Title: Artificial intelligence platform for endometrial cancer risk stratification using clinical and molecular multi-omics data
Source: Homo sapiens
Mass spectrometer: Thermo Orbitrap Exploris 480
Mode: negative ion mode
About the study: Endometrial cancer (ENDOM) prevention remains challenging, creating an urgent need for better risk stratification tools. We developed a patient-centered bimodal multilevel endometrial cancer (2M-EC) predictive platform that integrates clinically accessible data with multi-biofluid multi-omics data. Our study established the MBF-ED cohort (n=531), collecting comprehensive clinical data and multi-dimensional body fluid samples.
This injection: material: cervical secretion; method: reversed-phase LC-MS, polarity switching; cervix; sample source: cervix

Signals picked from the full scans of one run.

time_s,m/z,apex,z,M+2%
79,147.045,5.2e5,-,-
79,222.030,3.7e5,-,-
79,291.083,3.6e5,-,-
79,219.019,2.2e5,-,-
80,246.075,9.6e5,1,-
80,352.997,9.5e5,-,-
80,324.042,3.7e5,-,-
80,276.085,2.2e5,-,-
80,300.004,9.7e5,-,-
80,376.090,2.4e5,-,-
80,170.944,2.2e5,-,-
82,354.993,5.7e5,1,72
83,348.001,4.1e5,-,-
83,256.015,2.5e5,-,-
84,73.029,1.4e6,-,-
84,116.972,9.3e5,-,-
84,112.052,5.7e5,-,-
84,221.004,4.5e5,-,-
85,214.987,4.2e5,-,-
85,465.990,2.6e5,-,-
86,203.023,8.7e5,-,-
86,543.968,2.5e5,-,-
86,199.072,2.2e5,-,-
86,369.005,4.8e5,-,-
86,99.009,2.4e5,-,-
87,461.965,5.3e5,-,-
87,112.988,3.8e5,-,-
88,353.010,2.3e5,-,-
88,363.035,2.2e5,-,-
89,160.999,2.5e5,-,-
90,351.997,1.0e6,-,-
90,353.995,5.4e5,-,-
90,587.030,4.1e5,-,-
90,563.069,2.2e5,-,-
90,606.074,2.3e6,1,6
90,116.972,8.4e5,-,-
90,283.028,6.7e5,-,-
90,628.056,5.8e5,-,-
90,112.052,5.6e5,-,-
90,428.059,2.5e5,-,-
